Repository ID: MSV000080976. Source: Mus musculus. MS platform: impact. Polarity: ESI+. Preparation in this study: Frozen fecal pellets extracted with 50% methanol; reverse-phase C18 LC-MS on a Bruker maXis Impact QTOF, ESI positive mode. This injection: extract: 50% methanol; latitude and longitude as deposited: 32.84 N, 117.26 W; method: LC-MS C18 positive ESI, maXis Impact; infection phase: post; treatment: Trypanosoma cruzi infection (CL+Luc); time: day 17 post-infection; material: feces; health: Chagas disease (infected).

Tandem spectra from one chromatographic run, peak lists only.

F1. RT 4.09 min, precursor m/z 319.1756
M/Z	intensity
106.071	0.08
107.077	0.03
120.086	0.03
124.081	0.05
132.085	0.05
134.065	0.19
135.072	0.10
136.081	0.04
148.080	1.00
149.085	0.10
166.090	0.62
167.093	0.06
176.074	0.16
177.080	0.03
194.085	0.67
195.088	0.08
259.147	0.06
273.164	0.03

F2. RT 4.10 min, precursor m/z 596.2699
M/Z	intensity
126.027	0.17
199.152	0.06
208.068	0.14
209.137	0.06
213.168	0.05
227.147	0.14
227.183	0.05
319.245	0.14
320.248	0.04
335.240	0.07
337.255	0.44
338.259	0.12
460.254	0.05
462.269	1.00
463.272	0.28
464.270	0.07
478.264	0.08
480.278	0.09

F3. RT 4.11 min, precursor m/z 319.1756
M/Z	intensity
93.076	0.07
106.070	0.05
131.076	0.20
133.104	0.06
134.064	0.14
135.070	0.07
136.083	0.06
143.086	0.05
145.104	0.05
147.121	0.08
148.080	1.00
149.085	0.14
157.105	0.06
166.091	0.57
176.074	0.25
194.085	0.66
195.087	0.06
259.147	0.07

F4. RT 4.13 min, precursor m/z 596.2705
M/Z	intensity
126.026	0.16
159.121	0.04
199.152	0.06
208.068	0.12
209.136	0.06
213.167	0.06
227.147	0.13
227.183	0.05
241.199	0.04
319.245	0.15
320.248	0.04
337.256	0.48
338.259	0.13
352.161	0.03
462.270	1.00
463.273	0.31
464.271	0.08
480.280	0.08

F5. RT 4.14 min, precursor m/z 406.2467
M/Z	intensity
86.102	0.37
100.080	0.26
101.075	0.05
112.116	0.40
120.084	0.06
124.118	0.10
126.133	0.19
127.091	0.13
133.105	0.07
141.145	0.05
145.104	0.05
169.138	0.63
170.142	0.08
197.133	0.05
213.164	1.00
214.166	0.13
241.157	0.05
279.173	0.06

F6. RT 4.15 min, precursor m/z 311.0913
M/Z	intensity
92.054	0.19
108.049	0.35
109.052	0.02
110.065	0.03
125.062	0.03
127.055	0.04
141.057	0.04
147.085	0.02
154.065	0.10
155.074	0.08
156.016	0.42
156.081	1.00
157.020	0.03
157.084	0.08
173.063	0.09
218.027	0.08
230.084	0.05
245.107	0.11

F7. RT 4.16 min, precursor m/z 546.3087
M/Z	intensity
108.016	0.21
116.075	0.03
126.028	0.05
152.042	0.18
156.080	0.03
166.057	0.14
178.090	0.18
180.036	0.22
181.038	0.02
198.046	0.02
229.158	0.02
238.078	1.00
239.081	0.10
240.076	0.06
291.172	0.10
292.177	0.02
296.116	0.03
319.168	0.08

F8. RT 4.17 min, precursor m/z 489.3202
M/Z	intensity
86.102	0.29
116.075	0.21
120.085	0.47
138.097	0.13
147.119	0.07
166.091	0.06
168.071	0.14
182.087	0.15
229.158	0.13
233.168	1.00
234.173	0.14
261.165	0.48
262.167	0.06
345.148	0.22
346.152	0.12
349.141	0.12
350.145	0.05
487.344	0.10

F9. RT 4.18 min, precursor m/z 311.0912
M/Z	intensity
92.054	0.23
108.049	0.40
109.051	0.03
110.065	0.03
120.060	0.02
125.063	0.03
127.055	0.04
141.058	0.04
154.066	0.12
155.073	0.09
156.016	0.40
156.081	1.00
157.017	0.03
157.084	0.07
173.062	0.09
218.027	0.08
230.083	0.04
245.107	0.12

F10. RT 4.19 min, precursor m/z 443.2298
M/Z	intensity
86.102	0.02
117.037	0.06
137.064	0.04
145.033	0.35
149.063	0.05
163.091	0.09
177.058	1.00
178.061	0.11
181.103	0.08
248.181	0.08
250.148	0.15
251.149	0.03
267.175	0.16

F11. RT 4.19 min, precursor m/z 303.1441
M/Z	intensity
81.076	0.15
86.102	0.08
93.075	0.09
105.074	0.08
107.053	0.13
107.091	0.10
119.090	0.08
123.123	0.10
124.080	0.16
133.070	0.10
135.120	0.11
146.065	1.00
147.122	0.14
180.106	0.40
201.167	0.10
229.138	0.21
243.115	0.08
257.132	0.29

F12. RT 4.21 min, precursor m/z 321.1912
M/Z	intensity
83.091	0.19
108.085	0.72
126.096	0.32
134.101	0.09
136.080	0.79
137.084	0.07
148.080	0.30
149.084	0.06
150.096	1.00
151.098	0.07
166.091	0.17
168.106	0.68
178.090	0.49
194.085	0.14
196.101	0.28
233.169	0.06
261.163	0.08
275.180	0.11

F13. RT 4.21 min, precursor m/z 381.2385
M/Z	intensity
95.090	0.07
105.074	0.15
107.090	0.06
119.090	0.11
131.075	0.09
147.047	0.14
147.121	0.78
148.125	0.10
165.131	0.07
175.116	1.00
176.120	0.06
193.126	0.84
194.129	0.10
273.163	0.10
301.159	0.63
302.158	0.07
345.208	0.31
363.219	0.27

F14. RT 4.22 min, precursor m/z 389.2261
M/Z	intensity
95.089	0.02
259.153	0.02
317.197	1.00
318.199	0.11
319.202	0.03
353.249	0.03

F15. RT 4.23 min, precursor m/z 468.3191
M/Z	intensity
83.091	0.02
110.076	0.52
111.079	0.04
112.090	0.02
125.100	0.03
156.081	1.00
157.085	0.08
166.089	0.06
180.106	0.11
213.164	0.03
271.150	0.02
285.161	0.04
344.176	0.14
345.184	0.40
346.186	0.08
420.286	0.03
422.305	0.07
466.292	0.05

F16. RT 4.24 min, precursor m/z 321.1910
M/Z	intensity
83.091	0.15
108.085	0.75
121.105	0.08
122.101	0.07
126.096	0.35
133.107	0.07
134.064	0.09
136.080	0.71
148.081	0.16
150.096	1.00
166.091	0.11
168.107	0.66
169.111	0.07
178.090	0.37
194.086	0.19
196.101	0.26
233.169	0.08
275.179	0.07

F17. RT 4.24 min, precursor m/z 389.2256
M/Z	intensity
107.090	0.03
123.086	0.02
253.092	0.03
285.116	0.03
317.196	1.00
318.200	0.15
331.210	0.07

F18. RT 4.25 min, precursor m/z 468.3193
M/Z	intensity
110.076	0.49
120.084	0.05
156.081	1.00
157.085	0.11
159.122	0.04
166.090	0.09
180.106	0.12
187.148	0.15
188.151	0.12
213.162	0.04
285.162	0.05
343.169	0.05
344.177	0.18
345.184	0.28
422.303	0.20
423.302	0.04
448.348	0.06
466.293	0.14

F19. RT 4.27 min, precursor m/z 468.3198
M/Z	intensity
86.103	0.06
93.077	0.03
109.106	0.04
110.075	0.54
111.079	0.04
125.101	0.03
156.081	1.00
157.085	0.09
166.092	0.03
180.106	0.08
187.148	0.09
188.152	0.06
205.102	0.03
344.177	0.06
345.183	0.13
420.287	0.04
422.304	0.13
466.294	0.08

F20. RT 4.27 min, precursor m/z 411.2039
M/Z	intensity
117.038	0.05
119.054	0.03
145.033	0.32
146.037	0.03
147.048	0.41
148.053	0.05
149.063	0.05
177.059	1.00
178.062	0.10
218.123	0.03
235.147	0.09
265.157	0.05

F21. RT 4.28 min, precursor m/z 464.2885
M/Z	intensity
86.101	0.09
107.089	0.05
109.106	0.06
110.076	0.50
119.090	0.08
120.086	0.06
147.121	0.07
150.063	0.09
156.081	1.00
180.105	0.07
187.147	0.88
188.153	0.12
215.145	0.12
271.206	0.06
342.159	0.05
344.176	0.08
422.298	0.06
464.285	0.08

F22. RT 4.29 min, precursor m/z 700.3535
M/Z	intensity
180.106	0.07
271.146	0.05
301.159	0.15
303.174	0.05
378.149	0.05
408.161	0.08
410.175	0.05
450.172	0.95
451.178	1.00
452.179	0.26
453.178	0.07
557.244	0.04
573.240	0.16
574.246	0.14
575.254	0.49
576.261	0.43
577.265	0.16
698.322	0.50

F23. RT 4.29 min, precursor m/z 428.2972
M/Z	intensity
103.081	0.18
107.092	0.06
110.076	0.04
121.108	0.07
131.075	1.00
132.079	0.10
135.121	0.05
147.118	0.06
159.091	0.04
171.119	0.04
175.137	0.06
180.109	0.05
187.080	0.05
189.118	0.06
192.142	0.05
193.126	0.08
361.222	0.11
426.230	0.04

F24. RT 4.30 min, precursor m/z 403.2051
M/Z	intensity
107.091	0.02
119.090	0.02
133.107	0.02
145.106	0.02
153.095	0.02
159.124	0.03
173.135	0.02
273.168	0.09
331.176	1.00
332.179	0.19
345.190	0.08
357.161	0.02

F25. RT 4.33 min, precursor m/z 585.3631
M/Z	intensity
70.071	0.14
157.102	0.95
169.138	0.41
175.123	0.31
185.096	0.73
197.132	0.14
215.107	0.14
271.178	0.17
284.164	0.15
312.159	0.41
343.168	1.00
399.191	0.52
470.263	0.14
488.321	0.14
498.259	0.20
541.836	0.17
559.358	0.51
560.361	0.15

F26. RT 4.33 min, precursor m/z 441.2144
M/Z	intensity
117.038	0.04
145.033	0.29
146.036	0.03
149.064	0.04
177.059	1.00
178.062	0.12
248.131	0.02
265.158	0.11

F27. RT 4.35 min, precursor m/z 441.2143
M/Z	intensity
117.038	0.04
145.033	0.31
146.036	0.03
149.064	0.04
177.059	1.00
178.062	0.12
248.132	0.03
265.158	0.10

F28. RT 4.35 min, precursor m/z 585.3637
M/Z	intensity
70.071	0.04
157.102	0.14
169.138	0.05
175.123	0.04
185.098	0.09
197.131	0.03
215.107	0.03
284.166	0.02
312.162	0.06
343.168	1.00
344.174	0.06
399.193	0.07
464.218	0.05
465.228	0.03
466.241	0.04
498.255	0.02
559.357	0.06

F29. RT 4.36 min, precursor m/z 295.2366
M/Z	intensity
95.053	0.10
110.064	0.25
124.081	0.51
125.088	0.26
126.095	0.29
136.080	0.25
151.117	0.20
164.073	0.29
211.125	0.33
212.133	0.23
225.142	0.25
269.132	0.26
270.140	0.18
271.145	0.17
283.147	0.16
284.151	0.12
285.164	1.00
286.167	0.17

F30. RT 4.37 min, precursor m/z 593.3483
M/Z	intensity
343.168	0.84
344.175	1.00
345.178	0.24
346.181	0.02
466.236	0.03
467.242	0.03
468.251	0.28
469.257	0.24
470.262	0.06
591.319	0.09

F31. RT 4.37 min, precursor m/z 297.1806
M/Z	intensity
83.090	0.14
110.064	0.22
124.079	0.27
125.088	0.15
126.095	0.22
136.079	0.20
164.075	0.25
180.104	0.15
211.126	0.47
212.133	0.18
225.140	0.20
269.132	0.16
270.140	0.20
271.145	0.26
283.148	0.14
284.155	0.07
285.162	1.00
286.165	0.19

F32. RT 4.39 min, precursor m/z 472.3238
M/Z	intensity
89.064	0.06
103.079	0.28
110.076	0.07
131.075	1.00
133.090	0.09
151.099	0.07
156.082	0.09
180.105	0.44
181.108	0.07
189.117	0.10
226.037	0.06
344.179	0.06
345.178	0.06
351.189	0.12
369.197	0.08
405.251	0.31
469.310	0.14
470.318	0.08

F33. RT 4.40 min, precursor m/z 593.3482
M/Z	intensity
343.168	0.98
344.175	1.00
345.179	0.23
346.182	0.03
466.236	0.05
467.242	0.05
468.251	0.26
469.258	0.22
470.263	0.07
591.319	0.15

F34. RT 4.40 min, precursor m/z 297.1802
M/Z	intensity
83.091	0.23
96.086	0.12
110.064	0.25
124.080	0.43
125.087	0.18
126.095	0.43
136.079	0.19
164.077	0.31
211.126	0.40
212.134	0.23
225.141	0.22
269.130	0.26
270.138	0.27
271.148	0.23
272.153	0.10
283.150	0.20
285.163	1.00
286.166	0.15

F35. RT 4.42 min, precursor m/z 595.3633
M/Z	intensity
126.096	0.03
166.091	0.03
343.168	0.46
344.175	0.91
345.182	0.66
346.186	0.13
468.251	0.19
469.258	0.15
470.267	1.00
471.270	0.29
472.273	0.04
592.322	0.05
593.335	0.34

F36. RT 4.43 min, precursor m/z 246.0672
M/Z	intensity
145.070	0.03
159.030	0.04
160.081	0.04
166.069	0.04
167.077	0.04
172.080	0.02
173.088	0.03
176.055	0.04
182.064	0.15
184.080	0.04
194.064	0.06
195.071	0.03
201.041	0.03
204.051	0.07
212.074	0.13
213.080	0.04
228.051	1.00
229.054	0.10

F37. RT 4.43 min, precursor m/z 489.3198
M/Z	intensity
86.102	0.18
116.074	0.21
120.086	0.43
121.106	0.07
125.102	0.04
131.075	0.06
145.106	0.09
147.119	0.08
149.100	0.04
159.120	0.04
180.104	0.07
229.159	0.13
233.168	1.00
234.170	0.15
261.162	0.33
262.168	0.05
345.145	0.04
419.226	0.17

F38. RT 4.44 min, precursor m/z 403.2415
M/Z	intensity
331.212	1.00
332.215	0.16
333.217	0.02

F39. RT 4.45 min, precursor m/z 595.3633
M/Z	intensity
126.096	0.03
166.091	0.03
343.168	0.49
344.175	1.00
345.182	0.58
346.185	0.11
468.251	0.22
469.258	0.18
470.267	0.74
471.270	0.21
472.273	0.03
592.323	0.03
593.335	0.39

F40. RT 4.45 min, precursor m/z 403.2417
M/Z	intensity
331.212	1.00
332.215	0.16

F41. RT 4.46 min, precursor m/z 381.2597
M/Z	intensity
85.071	0.05
95.092	0.10
103.080	0.12
109.107	0.08
119.089	0.07
121.105	0.06
131.075	1.00
132.079	0.05
133.108	0.05
143.091	0.05
145.034	0.08
157.104	0.05
159.085	0.07
177.060	0.09
185.105	0.07
185.135	0.09
213.133	0.14
231.141	0.15

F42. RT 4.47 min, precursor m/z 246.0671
M/Z	intensity
105.076	0.07
107.089	0.06
109.106	0.08
110.078	0.10
133.104	0.15
151.115	0.06
156.085	0.05
160.082	0.09
166.077	0.08
173.091	0.07
182.062	0.09
194.064	0.11
204.050	0.08
212.074	0.15
213.078	0.07
228.052	1.00
229.053	0.13

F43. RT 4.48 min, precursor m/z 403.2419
M/Z	intensity
273.171	0.02
331.212	1.00
332.215	0.17
333.218	0.02

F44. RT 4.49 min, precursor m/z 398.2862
M/Z	intensity
59.056	0.03
85.069	0.03
103.080	0.22
117.096	0.05
131.075	1.00
132.078	0.07
175.137	0.03
189.116	0.03
331.213	0.13

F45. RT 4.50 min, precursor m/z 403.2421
M/Z	intensity
331.212	1.00
332.216	0.16

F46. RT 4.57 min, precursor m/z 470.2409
M/Z	intensity
123.049	0.02
180.106	0.02
303.053	0.23
304.057	0.04
317.154	0.02
327.138	0.02
345.148	1.00
346.151	0.25
347.158	0.03
468.309	0.05

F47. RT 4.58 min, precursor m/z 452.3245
M/Z	intensity
81.075	0.14
110.077	0.91
121.105	0.17
145.104	0.19
147.120	0.25
156.081	1.00
159.121	0.24
171.120	0.19
228.053	0.15
253.198	0.23
271.210	0.25
397.313	0.29
406.311	0.68
407.311	0.14
408.326	0.18
415.327	0.18
449.266	0.23
450.295	0.37

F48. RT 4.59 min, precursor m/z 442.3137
M/Z	intensity
103.080	0.26
119.092	0.09
121.105	0.08
124.080	0.15
131.074	1.00
132.078	0.08
133.103	0.08
137.062	0.08
140.112	0.11
145.033	0.07
177.057	0.12
211.148	0.07
225.169	0.07
228.052	0.18
253.196	0.08
309.088	0.10
375.237	0.22
427.353	0.08

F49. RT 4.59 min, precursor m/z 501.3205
M/Z	intensity
86.101	0.10
98.101	0.28
116.075	0.22
132.085	0.10
133.090	0.03
134.101	0.16
135.105	0.03
217.174	0.60
218.178	0.10
229.159	0.13
245.169	1.00
246.172	0.18
273.163	0.57
274.164	0.11
345.146	0.06
363.159	0.03
498.319	0.05
499.324	0.03

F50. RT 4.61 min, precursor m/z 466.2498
M/Z	intensity
86.101	0.23
112.081	0.14
124.116	0.14
126.026	0.16
126.131	0.08
160.083	0.11
169.137	0.27
172.120	0.09
181.137	0.44
201.168	0.10
215.182	0.10
225.164	1.00
226.166	0.15
253.157	0.17
273.165	0.15
279.172	0.19
303.054	0.24
464.284	0.09

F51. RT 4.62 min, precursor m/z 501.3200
M/Z	intensity
86.101	0.11
95.091	0.06
98.101	0.40
116.075	0.19
132.084	0.09
134.101	0.16
159.120	0.08
199.153	0.07
217.174	0.50
218.176	0.10
229.159	0.12
245.168	1.00
246.173	0.22
273.164	0.70
274.164	0.10
317.069	0.18
498.327	0.07
499.305	0.07

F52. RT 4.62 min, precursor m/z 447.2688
M/Z	intensity
124.081	0.09
134.031	0.14
136.067	0.10
140.111	0.07
145.107	0.10
147.120	0.07
159.124	0.10
165.096	0.10
213.167	0.06
253.194	0.09
269.192	0.06
271.211	0.08
291.198	0.08
309.087	0.06
375.239	1.00
376.242	0.24
389.253	0.13
445.260	0.06

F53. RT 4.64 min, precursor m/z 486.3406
M/Z	intensity
103.080	0.23
110.076	0.12
131.074	1.00
135.122	0.11
145.108	0.13
147.121	0.13
149.137	0.10
156.081	0.14
159.121	0.12
201.167	0.11
209.136	0.10
331.166	0.16
353.252	0.15
359.163	0.57
360.165	0.12
369.246	0.21
419.263	0.37
465.290	0.16

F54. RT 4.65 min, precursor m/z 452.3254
M/Z	intensity
107.090	0.27
110.076	0.95
133.106	0.22
145.105	0.23
147.121	0.24
156.081	1.00
157.106	0.21
159.121	0.39
177.059	0.27
199.153	0.25
213.168	0.21
253.198	0.29
271.208	0.21
283.204	0.25
397.313	0.69
406.310	0.69
407.305	0.23
415.325	0.52

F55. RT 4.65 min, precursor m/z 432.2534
M/Z	intensity
118.091	0.15
133.105	0.06
145.106	0.09
146.032	0.12
147.121	0.09
159.119	0.09
160.047	0.08
165.097	0.09
228.052	0.87
229.059	1.00
230.063	0.13
240.109	0.09
291.200	0.07
293.216	0.06
397.312	0.06
414.233	0.09
417.094	0.06
432.248	0.06

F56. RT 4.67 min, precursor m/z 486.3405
M/Z	intensity
103.080	0.17
131.075	0.84
133.106	0.11
145.105	0.16
152.076	0.12
156.081	0.12
159.121	0.16
173.136	0.13
318.282	0.18
331.168	0.27
353.250	0.39
359.162	1.00
360.164	0.20
371.260	0.88
372.265	0.27
389.358	0.11
406.384	0.12
419.263	0.30

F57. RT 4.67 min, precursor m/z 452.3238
M/Z	intensity
95.066	0.12
105.075	0.09
110.076	1.00
112.091	0.13
121.107	0.08
124.043	0.12
131.074	0.10
133.108	0.08
145.105	0.10
149.100	0.07
156.081	0.91
157.083	0.09
161.138	0.08
355.263	0.07
397.306	0.09
406.308	0.74
407.311	0.24
408.321	0.17

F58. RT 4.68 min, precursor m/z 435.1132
M/Z	intensity
119.091	0.06
124.044	0.06
125.101	0.06
135.120	0.06
145.106	0.06
147.121	0.06
159.122	0.07
161.136	0.06
171.120	0.05
173.135	0.07
216.108	0.08
228.052	0.76
229.058	1.00
230.062	0.16
253.200	0.05
293.216	0.05
379.302	0.05
414.235	0.06

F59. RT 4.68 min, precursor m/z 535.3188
M/Z	intensity
85.033	0.09
107.090	0.09
119.091	0.08
121.106	0.12
126.027	0.51
133.106	0.08
135.122	0.09
144.108	0.16
147.121	0.10
149.100	0.09
213.165	0.10
249.189	0.42
374.204	0.09
409.307	0.19
410.293	1.00
411.294	0.32
463.288	0.34
464.296	0.13

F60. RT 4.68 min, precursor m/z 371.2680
M/Z	intensity
107.090	0.21
119.089	0.20
133.105	0.30
145.105	0.31
147.121	0.24
157.106	0.22
159.121	0.70
161.138	0.20
171.120	0.20
185.137	0.21
197.136	0.25
199.152	0.23
211.152	0.20
259.175	0.29
335.239	0.25
353.250	1.00
354.255	0.20
355.264	0.26

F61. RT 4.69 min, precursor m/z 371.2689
M/Z	intensity
105.075	0.19
107.090	0.20
119.090	0.17
133.105	0.22
145.106	0.39
147.121	0.20
157.105	0.25
159.121	0.45
173.136	0.20
185.136	0.18
197.136	0.22
199.152	0.15
211.152	0.23
252.189	0.21
253.197	0.16
259.172	0.27
335.239	0.24
353.250	1.00

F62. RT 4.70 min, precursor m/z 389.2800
M/Z	intensity
107.091	0.13
119.090	0.14
133.106	0.14
145.106	0.22
147.121	0.14
159.121	0.27
173.137	0.14
185.136	0.16
197.137	0.15
211.151	0.17
237.168	0.15
252.191	0.13
259.173	0.25
335.240	0.17
353.251	0.80
354.253	0.18
371.260	1.00
372.266	0.18

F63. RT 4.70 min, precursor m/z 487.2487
M/Z	intensity
145.106	0.03
159.121	0.03
197.137	0.02
245.156	0.03
259.173	0.04
283.209	0.02
335.240	0.10
336.242	0.03
353.251	0.35
354.254	0.10
371.261	1.00
372.264	0.27
373.266	0.03

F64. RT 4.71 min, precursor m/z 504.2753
M/Z	intensity
121.105	0.03
125.101	0.03
159.121	0.03
229.163	0.04
245.161	0.03
295.210	0.03
335.240	0.14
336.241	0.03
353.251	0.33
354.255	0.11
355.263	0.03
371.261	1.00
372.264	0.24
373.269	0.04
411.254	0.10
424.307	0.05
429.269	0.03
433.245	0.10

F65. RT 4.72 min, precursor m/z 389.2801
M/Z	intensity
107.091	0.22
119.091	0.19
131.089	0.17
133.105	0.20
145.105	0.37
147.120	0.18
157.105	0.21
159.122	0.41
173.137	0.19
197.135	0.17
199.151	0.19
211.153	0.21
245.156	0.27
259.172	0.29
353.251	0.81
354.253	0.19
371.261	1.00
372.263	0.22

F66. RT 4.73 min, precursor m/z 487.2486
M/Z	intensity
130.054	0.03
145.105	0.03
147.121	0.03
157.106	0.03
159.122	0.04
211.151	0.02
229.162	0.03
245.157	0.04
253.199	0.02
259.173	0.06
295.170	0.02
335.241	0.11
336.243	0.02
353.250	0.35
354.253	0.11
371.261	1.00
372.264	0.27
373.269	0.03

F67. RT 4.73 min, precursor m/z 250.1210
M/Z	intensity
134.051	0.37
135.052	0.03
152.061	0.04
165.027	0.14
167.030	0.04
182.054	1.00
183.055	0.06
184.049	0.03
194.054	0.07
250.117	0.04

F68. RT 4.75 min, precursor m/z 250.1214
M/Z	intensity
134.051	0.45
135.053	0.02
140.033	0.02
152.061	0.03
165.027	0.17
167.031	0.04
182.054	1.00
183.057	0.06
184.050	0.04
194.053	0.07

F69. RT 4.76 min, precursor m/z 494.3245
M/Z	intensity
147.122	0.17
149.100	0.30
151.116	0.15
161.063	0.17
165.060	0.17
180.106	0.19
204.070	0.32
245.158	0.33
258.190	0.21
287.167	0.45
312.198	1.00
313.184	0.40
330.210	0.61
331.084	0.15
355.267	0.20
376.216	0.24
395.262	0.16
397.274	0.16

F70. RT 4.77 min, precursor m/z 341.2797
M/Z	intensity
69.076	0.04
95.088	0.07
105.075	0.07
107.092	0.06
109.105	0.08
111.085	0.05
119.090	0.07
121.105	0.09
135.084	0.04
137.064	0.26
143.077	0.04
144.085	1.00
145.090	0.13
147.123	0.08
157.106	0.06
161.099	0.05
180.106	0.05
256.052	0.05

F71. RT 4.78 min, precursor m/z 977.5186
M/Z	intensity
355.266	0.48
356.269	0.13
373.277	1.00
374.280	0.27
375.284	0.04
391.288	0.04
781.564	0.07
782.564	0.04

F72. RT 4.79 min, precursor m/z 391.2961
M/Z	intensity
105.075	0.14
107.090	0.26
119.090	0.19
121.106	0.22
133.105	0.20
145.105	0.19
147.121	0.40
159.122	0.29
161.136	0.21
193.127	0.14
199.151	0.20
213.167	0.14
245.158	0.20
309.261	0.25
319.247	0.15
337.255	0.25
355.266	1.00
356.270	0.20

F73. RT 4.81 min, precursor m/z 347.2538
M/Z	intensity
81.075	0.17
93.075	0.14
95.090	0.24
107.090	0.19
109.106	0.26
121.106	0.27
133.105	0.12
135.121	0.16
139.116	0.17
145.104	0.14
147.121	0.18
149.101	0.13
159.122	0.13
247.209	0.21
265.221	0.14
275.203	0.49
293.215	1.00
294.219	0.13

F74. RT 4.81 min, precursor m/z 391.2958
M/Z	intensity
105.074	0.14
107.090	0.28
121.106	0.15
133.106	0.19
135.121	0.19
145.105	0.25
147.121	0.42
159.120	0.38
161.138	0.27
173.136	0.16
185.136	0.14
193.127	0.17
199.153	0.22
213.168	0.24
309.259	0.15
337.254	0.21
355.266	1.00
356.271	0.24
